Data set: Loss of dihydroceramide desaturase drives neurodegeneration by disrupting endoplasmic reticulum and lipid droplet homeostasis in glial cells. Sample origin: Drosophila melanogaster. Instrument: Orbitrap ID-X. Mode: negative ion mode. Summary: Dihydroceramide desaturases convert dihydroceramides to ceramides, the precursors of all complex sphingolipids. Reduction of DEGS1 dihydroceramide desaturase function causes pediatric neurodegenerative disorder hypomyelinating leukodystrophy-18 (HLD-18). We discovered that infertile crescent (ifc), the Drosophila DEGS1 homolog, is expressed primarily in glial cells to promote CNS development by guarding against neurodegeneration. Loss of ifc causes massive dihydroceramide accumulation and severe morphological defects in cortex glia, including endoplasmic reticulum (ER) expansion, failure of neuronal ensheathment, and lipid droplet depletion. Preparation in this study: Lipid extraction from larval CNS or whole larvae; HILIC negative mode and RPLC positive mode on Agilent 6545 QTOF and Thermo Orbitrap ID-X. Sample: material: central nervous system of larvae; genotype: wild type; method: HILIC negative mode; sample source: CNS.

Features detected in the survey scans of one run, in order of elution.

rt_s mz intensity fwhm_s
516 164.895 2.0e3 15
516 171.031 1.9e3 50
516 239.871 1.9e3 17
516 132.030 1.9e3 29
516 165.030 1.8e3 25
516 228.932 1.7e3 44
518 174.954 7.9e3 15
518 157.123 4.9e3 10
518 172.063 4.9e3 71
518 141.030 4.6e3 44
518 155.046 4.2e3 13
518 86.025 2.7e3 36
518 297.244 2.3e3 31
518 110.036 2.3e3 27
518 162.960 1.9e3 21
518 158.082 1.8e3 40
518 101.061 1.7e3 42
520 83.025 2.5e4 13
520 114.936 7.3e3 52
520 138.031 7.1e3 69
520 283.259 5.8e3 32
520 120.057 4.1e3 19
520 181.052 4.0e3 186
520 129.019 3.4e3 21
520 105.046 3.1e3 44
520 169.098 2.7e3 25
520 178.048 2.6e3 295
520 87.045 2.5e3 15
520 122.967 2.5e3 34
520 188.939 2.3e3 52
520 185.082 2.2e3 13
520 160.051 2.2e3 23
520 99.045 2.0e3 10
520 164.046 1.9e3 50
520 144.066 1.8e3 40
522 118.051 7.5e3 303
522 125.899 4.4e3 42
522 148.051 3.9e3 11
522 158.036 3.4e3 10
522 158.047 2.4e3 36
522 161.047 2.2e3 40
522 176.046 2.0e3 25
522 134.036 2.0e3 65
522 167.058 1.8e3 59
522 94.993 1.7e3 15
522 145.041 1.7e3 107
524 118.041 4.0e3 34
524 112.004 3.4e3 29
524 122.036 2.7e3 23
524 127.015 2.1e3 13
524 74.993 2.0e3 32
524 85.004 1.8e3 15
524 151.051 1.8e3 15
526 133.014 3.6e3 31
526 111.056 2.8e3 10
526 129.030 2.6e3 8
526 135.020 2.2e3 29
527 91.030 2.5e4 21
527 90.010 1.7e4 13
527 255.229 1.1e4 10
527 191.017 5.5e3 25
527 125.036 5.1e3 105
527 136.051 4.8e3 17
527 136.040 3.7e3 80
527 127.051 3.2e3 31
527 162.982 3.2e3 8
527 122.025 2.6e3 34
527 258.913 2.3e3 40
527 170.036 2.2e3 98
527 183.067 2.1e3 100
527 156.041 2.1e3 29
527 196.867 2.0e3 33
527 155.036 1.8e3 29
527 133.052 1.7e3 42
529 157.052 1.2e4 17
529 159.031 8.0e3 61
529 293.176 7.1e3 98
529 147.030 4.7e3 59
529 166.957 4.4e3 8
529 157.087 2.9e3 31
529 187.097 2.8e3 92
529 294.915 2.8e3 42
529 150.056 2.7e3 54
529 86.975 2.3e3 10
529 127.897 2.1e3 59
529 132.030 2.1e3 56
529 129.038 1.8e3 8
529 160.051 1.8e3 34
529 96.045 1.8e3 107
531 83.025 2.4e4 10
531 192.023 3.6e3 10
531 142.041 3.2e3 34
531 194.869 2.7e3 23
531 199.170 2.0e3 44
531 327.309 2.0e3 25
531 104.035 1.9e3 40
533 99.926 1.5e4 8
533 194.906 1.2e4 40
533 116.927 8.7e3 8
533 117.929 4.1e3 10
